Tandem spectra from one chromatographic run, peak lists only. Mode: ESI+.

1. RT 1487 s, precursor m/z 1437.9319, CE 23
[1109.244] 92
[1075.705] 100
[854.095] 98
[496.846] 78
[447.045] 81
[356.293] 75
[149.010] 76

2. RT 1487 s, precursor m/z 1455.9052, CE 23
[968.109] 92
[447.846] 81
[414.037] 83
[330.016] 82
[220.971] 77
[186.866] 79
[186.178] 76
[165.189] 100
[160.824] 77
[156.996] 81

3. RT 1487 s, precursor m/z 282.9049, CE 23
[255.742] 100
[67.093] 92

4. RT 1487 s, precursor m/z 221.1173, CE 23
[221.117] 100
[207.888] 5
[203.105] 7
[174.000] 5
[155.868] 6
[115.076] 6
[90.976] 31

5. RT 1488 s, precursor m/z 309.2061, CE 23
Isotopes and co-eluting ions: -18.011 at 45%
[163.968] 87
[159.967] 96
[151.180] 89
[64.915] 100

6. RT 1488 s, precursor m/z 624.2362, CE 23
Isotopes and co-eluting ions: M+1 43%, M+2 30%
[423.457] 78
[242.262] 77
[175.705] 92
[157.429] 72
[134.968] 100
[94.637] 80
[75.237] 72
[75.191] 79

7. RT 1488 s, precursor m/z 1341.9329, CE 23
[1161.928] 87
[815.841] 83
[748.176] 79
[663.504] 78
[544.258] 81
[514.704] 88
[408.693] 80
[322.346] 100
[285.824] 71

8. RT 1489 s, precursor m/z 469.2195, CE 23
[469.220] 100
[402.683] 29
[318.956] 31
[202.066] 58
[184.822] 31
[152.141] 31

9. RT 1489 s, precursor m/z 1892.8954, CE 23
[936.403] 100
[918.883] 98
[420.743] 85
[370.167] 76
[156.433] 75

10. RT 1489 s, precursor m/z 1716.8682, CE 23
[1367.200] 74
[503.905] 94
[434.881] 86
[260.845] 70
[245.409] 70
[239.120] 88
[222.648] 68
[202.066] 100
[150.502] 62

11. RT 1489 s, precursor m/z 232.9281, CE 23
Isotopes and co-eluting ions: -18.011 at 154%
[212.247] 86
[129.946] 78
[124.097] 89
[104.094] 76
[99.874] 67
[95.054] 93
[79.020] 75
[76.990] 80
[56.920] 81
[51.026] 100

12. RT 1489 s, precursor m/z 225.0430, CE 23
[225.043] 100
[194.890] 30
[53.035] 24

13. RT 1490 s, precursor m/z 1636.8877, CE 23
[1110.793] 56
[620.018] 67
[389.640] 56
[371.925] 60
[369.212] 46
[328.599] 57
[219.133] 53
[202.066] 100
[158.726] 49
[156.563] 46

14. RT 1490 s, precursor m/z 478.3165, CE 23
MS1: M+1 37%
[446.844] 100
[324.156] 91
[203.071] 91
[114.051] 80
[66.044] 85

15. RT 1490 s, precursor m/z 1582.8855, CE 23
[1500.785] 89
[1368.904] 100
[1282.809] 84
[990.723] 81
[755.213] 83
[618.699] 82
[610.982] 79
[570.638] 85
[210.228] 74
[161.794] 73

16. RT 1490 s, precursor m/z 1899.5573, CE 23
[1858.353] 89
[1591.698] 86
[1278.465] 86
[999.272] 86
[966.428] 85
[844.415] 81
[836.543] 88
[722.333] 82
[691.508] 87
[391.597] 100

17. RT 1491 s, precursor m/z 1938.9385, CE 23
[1891.696] 97
[1259.687] 84
[1214.577] 93
[646.505] 100
[629.673] 80
[622.278] 90
[368.048] 84
[191.862] 80
[191.850] 85
[167.581] 75

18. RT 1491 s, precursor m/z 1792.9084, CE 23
[1328.834] 80
[1000.715] 80
[932.621] 83
[911.506] 72
[738.533] 76
[406.038] 68
[326.608] 68
[227.496] 82
[204.506] 68
[202.066] 100

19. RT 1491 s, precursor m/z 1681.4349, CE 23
[1678.547] 38
[1521.473] 39
[1311.251] 36
[1271.506] 42
[1189.747] 47
[632.596] 39
[334.027] 39
[206.028] 38
[203.085] 100
[159.654] 37

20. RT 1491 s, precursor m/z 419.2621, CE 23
[281.975] 92
[256.057] 100
[142.996] 96
[95.980] 92

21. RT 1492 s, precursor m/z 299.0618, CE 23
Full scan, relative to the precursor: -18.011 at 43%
[299.061] 100
[275.586] 49
[191.723] 47
[157.439] 50
[94.646] 49
[73.955] 49
[69.651] 50
[62.370] 45
[59.524] 46
[54.521] 55

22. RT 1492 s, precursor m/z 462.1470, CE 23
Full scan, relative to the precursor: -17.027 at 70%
[272.259] 78
[205.513] 83
[196.764] 83
[164.459] 98
[128.631] 82
[114.713] 70
[112.167] 88
[104.771] 79
[51.501] 100

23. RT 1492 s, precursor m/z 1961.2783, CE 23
[961.719] 73
[752.501] 83
[316.491] 74
[202.066] 100

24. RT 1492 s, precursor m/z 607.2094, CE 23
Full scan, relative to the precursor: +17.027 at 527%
[463.811] 59
[439.432] 58
[267.250] 71
[202.066] 100
[133.059] 60
[131.876] 60
[115.079] 59

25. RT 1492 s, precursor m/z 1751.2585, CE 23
[1500.909] 83
[1174.815] 100
[1073.828] 85
[691.742] 75
[680.314] 92
[433.654] 78
[304.806] 85
[264.552] 79
[186.637] 87
[173.289] 80

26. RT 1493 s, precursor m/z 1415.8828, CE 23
[993.551] 72
[885.592] 85
[810.221] 100
[569.594] 81
[563.698] 88
[470.774] 80

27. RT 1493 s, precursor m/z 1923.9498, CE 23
[1850.543] 99
[1697.781] 98
[656.139] 100
[620.607] 88
[445.831] 96
[398.463] 96
[382.584] 93
[275.594] 85
[247.771] 97

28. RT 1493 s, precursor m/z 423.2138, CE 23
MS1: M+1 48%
[423.214] 100
[321.026] 9
[318.674] 9
[246.177] 8
[202.066] 17
[141.113] 8
[132.902] 8
[62.021] 9

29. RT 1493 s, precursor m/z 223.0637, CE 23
[223.063] 100
[160.949] 21
[97.952] 20
[91.874] 17
[74.932] 17
[51.916] 16

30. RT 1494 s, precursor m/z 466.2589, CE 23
[453.491] 89
[218.884] 100
[157.810] 83
[64.950] 73

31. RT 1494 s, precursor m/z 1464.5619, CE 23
[848.807] 98
[340.780] 96
[286.170] 93
[252.952] 96
[214.876] 100

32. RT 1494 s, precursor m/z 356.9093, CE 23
[280.566] 96
[206.587] 83
[150.902] 83
[111.296] 100
[100.685] 89
[73.562] 90
[63.020] 93
[55.570] 81
[53.295] 91

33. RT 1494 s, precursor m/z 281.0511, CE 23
[281.052] 100
[217.057] 38
[189.988] 40
[111.152] 42
[56.909] 35

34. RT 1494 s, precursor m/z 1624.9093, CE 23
[1256.873] 88
[248.233] 98
[183.748] 100
[163.147] 93

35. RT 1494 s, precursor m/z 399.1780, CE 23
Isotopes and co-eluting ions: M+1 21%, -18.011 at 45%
[399.178] 100
[270.732] 2
[174.810] 2
[111.993] 2
[77.906] 2
[72.938] 3

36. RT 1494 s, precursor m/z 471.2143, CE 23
[471.213] 100
[444.953] 22
[428.363] 19
[353.002] 20
[206.036] 24

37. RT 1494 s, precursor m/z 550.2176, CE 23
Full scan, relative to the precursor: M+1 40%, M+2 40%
[462.134] 58
[202.066] 100
[171.802] 50
[120.108] 50
[90.957] 52
[87.946] 55
[86.961] 46
[75.912] 54

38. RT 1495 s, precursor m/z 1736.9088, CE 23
[1123.287] 100
[410.374] 73
[264.119] 70
[176.560] 63

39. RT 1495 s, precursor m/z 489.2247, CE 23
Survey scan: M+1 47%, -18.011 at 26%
[489.225] 100
[435.140] 8
[303.198] 7
[287.215] 8
[280.081] 7
[136.076] 7
[130.068] 8
[96.028] 7
[75.940] 7
[70.068] 8

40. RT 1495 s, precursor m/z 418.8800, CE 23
[415.355] 68
[371.927] 70
[350.893] 98
[282.905] 100
[258.220] 69
[227.864] 73
[221.929] 69
[87.091] 77
[53.062] 71

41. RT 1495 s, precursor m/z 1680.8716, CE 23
[966.107] 100
[678.022] 87
[592.121] 94
[512.950] 82
[464.211] 84
[422.536] 95
[405.635] 83
[217.284] 96
[213.166] 84
[210.824] 84

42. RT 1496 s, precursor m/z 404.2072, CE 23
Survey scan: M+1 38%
[254.997] 100
[157.047] 76
[141.865] 85
[106.003] 84
[81.988] 74
[77.009] 77

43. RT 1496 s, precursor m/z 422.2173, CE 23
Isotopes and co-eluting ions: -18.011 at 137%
[228.500] 93
[175.379] 98
[165.760] 98
[127.523] 100
[121.921] 89
[105.651] 91
[87.904] 88
[82.129] 100
[78.999] 89
[71.730] 91

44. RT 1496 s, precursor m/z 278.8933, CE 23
[255.282] 66
[202.089] 100
[136.883] 53
[117.076] 52
[108.056] 54
[54.927] 53

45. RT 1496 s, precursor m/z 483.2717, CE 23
[383.213] 86
[199.610] 80
[197.554] 100
[184.766] 88
[139.209] 86
[88.921] 83
[58.332] 76
[55.768] 81
[52.886] 77
[52.369] 95

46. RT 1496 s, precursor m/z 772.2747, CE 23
[525.207] 68
[456.516] 52
[342.872] 54
[202.089] 100
[201.247] 62
[107.967] 77
[81.029] 53

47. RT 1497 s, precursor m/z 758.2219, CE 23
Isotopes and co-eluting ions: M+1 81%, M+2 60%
[758.223] 12
[503.107] 58
[429.089] 56
[415.037] 34
[359.028] 39
[355.070] 45
[299.061] 100
[281.051] 26
[239.095] 17
[221.085] 15

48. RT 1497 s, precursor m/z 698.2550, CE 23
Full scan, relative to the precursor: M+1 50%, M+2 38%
[369.123] 73
[346.836] 33
[334.756] 34
[295.103] 100
[239.095] 43
[221.084] 34
[202.089] 68
[108.916] 35

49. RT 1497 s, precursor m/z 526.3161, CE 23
[345.384] 63
[277.765] 53
[203.827] 52
[202.066] 100
[201.068] 54
[158.038] 61

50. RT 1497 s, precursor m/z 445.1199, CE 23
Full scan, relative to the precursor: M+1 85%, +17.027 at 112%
[368.857] 49
[359.029] 100
[323.775] 49
[213.876] 55
[212.049] 44
[82.083] 48

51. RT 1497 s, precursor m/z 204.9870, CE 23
[204.987] 100
[202.066] 16
[115.050] 8
[88.978] 25
[66.961] 8

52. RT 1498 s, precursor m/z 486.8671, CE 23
[440.704] 98
[117.156] 80
[106.058] 100
[57.072] 78

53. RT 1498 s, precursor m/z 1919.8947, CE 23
[1689.132] 52
[1686.718] 65
[1225.997] 56
[1178.062] 57
[912.003] 67
[304.965] 47
[242.566] 48
[202.089] 100
[191.129] 52

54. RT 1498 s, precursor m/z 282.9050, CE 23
[176.442] 82
[136.962] 83
[127.617] 100
[121.544] 89
[54.959] 85
[54.678] 88
[50.388] 94

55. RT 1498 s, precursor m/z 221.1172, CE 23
[221.117] 100
[90.977] 39
[75.935] 5
[54.083] 6
[53.911] 6

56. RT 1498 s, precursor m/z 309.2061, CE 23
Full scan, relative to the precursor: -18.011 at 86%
[268.760] 100
[118.947] 100
[113.689] 98

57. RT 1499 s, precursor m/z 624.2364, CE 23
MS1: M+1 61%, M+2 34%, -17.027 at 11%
[612.458] 97
[560.087] 95
[440.240] 96
[295.104] 92
[289.687] 90
[239.095] 100
[181.088] 90
[115.057] 87

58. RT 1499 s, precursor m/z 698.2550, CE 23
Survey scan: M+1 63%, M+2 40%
[423.939] 100
[301.080] 73
[270.850] 91
[228.988] 86

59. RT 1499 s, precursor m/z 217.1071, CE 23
[217.106] 100
[155.070] 35

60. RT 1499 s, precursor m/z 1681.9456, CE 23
[1281.406] 73
[1041.609] 79
[648.914] 78
[635.992] 78
[474.286] 69
[453.376] 67
[202.066] 100
[180.528] 67

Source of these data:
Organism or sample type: Homo sapiens
Acquired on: Thermo Orbitrap Exploris 240
Strain: HFF-hTERT fibroblasts
Treatment: HCMV infection (TB40/E-GFP)
Time: 48 hours post infection
Material: cultured fibroblast cells
Data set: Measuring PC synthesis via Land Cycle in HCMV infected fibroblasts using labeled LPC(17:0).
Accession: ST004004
